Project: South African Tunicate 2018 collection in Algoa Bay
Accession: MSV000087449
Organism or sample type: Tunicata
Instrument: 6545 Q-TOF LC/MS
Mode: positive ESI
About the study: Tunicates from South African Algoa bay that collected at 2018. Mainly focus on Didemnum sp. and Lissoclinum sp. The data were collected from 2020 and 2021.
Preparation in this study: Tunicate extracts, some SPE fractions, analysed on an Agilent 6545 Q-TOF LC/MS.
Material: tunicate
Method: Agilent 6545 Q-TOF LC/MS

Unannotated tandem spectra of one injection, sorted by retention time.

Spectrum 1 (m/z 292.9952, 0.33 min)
m/z	relative abundance [%]
118.0862	5
136.9668	5
154.9778	68
172.9884	72
176.1281	64
214.9811	100
232.9918	90
256.0075	3

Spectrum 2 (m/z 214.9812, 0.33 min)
m/z	relative abundance [%]
101.0032	4
136.9666	3
139.9543	4
154.9778	93
157.9648	4
169.1335	3
172.9884	100
214.9811	17

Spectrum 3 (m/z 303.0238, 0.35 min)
m/z	relative abundance [%]
137.0117	11
146.9958	9
155.0223	5
165.0067	100
183.0172	17
188.0225	2
225.0101	70

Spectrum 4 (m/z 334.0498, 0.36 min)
m/z	relative abundance [%]
86.0965	10
155.0813	6
160.9974	3
180.1018	2
192.1232	3
195.9598	3
196.0403	4
214.9720	6
220.0710	4
232.9828	14
256.0389	3
274.0457	100
292.0562	20
297.0613	3
334.0493	7

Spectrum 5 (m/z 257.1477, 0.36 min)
m/z	relative abundance [%]
134.9559	8
137.0119	2
140.0682	100
150.9509	12
152.9668	4
165.0066	14
168.9617	4
178.9457	15
196.9564	11
225.0105	5
257.1493	77

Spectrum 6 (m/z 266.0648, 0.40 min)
m/z	relative abundance [%]
86.0965	40
137.0117	13
141.0481	12
146.9966	5
149.0431	7
149.1005	6
165.0066	71
178.0872	7
183.0166	10
188.0597	11
197.0063	34
198.9848	10
204.0727	4
206.0701	13
215.0163	32
218.9830	7
219.9850	40
224.9999	100
238.0706	4
243.0119	30
256.0797	25
266.0636	54

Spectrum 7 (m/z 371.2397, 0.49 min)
m/z	relative abundance [%]
118.0862	66
133.0732	4
140.0680	2
177.0637	6
194.1289	4
195.1125	20
198.0896	4
198.1106	3
237.1347	2
254.1611	100
371.2404	3

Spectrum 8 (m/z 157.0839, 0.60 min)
m/z	relative abundance [%]
79.0214	100
111.0917	3
157.0838	58

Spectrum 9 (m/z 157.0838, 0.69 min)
m/z	relative abundance [%]
79.0214	100
157.0837	57

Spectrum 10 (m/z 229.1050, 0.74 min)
m/z	relative abundance [%]
86.0965	19
116.0706	29
142.0859	1
229.1046	100

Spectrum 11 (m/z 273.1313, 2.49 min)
m/z	relative abundance [%]
84.0811	1
88.0758	4
90.9765	2
128.0711	1
185.2342	1
202.1790	2
208.9554	2
215.1255	2
231.7461	1
238.2165	2
255.2427	4
256.2268	35
273.1308	100

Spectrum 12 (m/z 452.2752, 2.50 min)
m/z	relative abundance [%]
126.0548	7
143.0698	14
154.0861	17
200.1280	100
236.1286	11
251.9129	8
377.1902	33
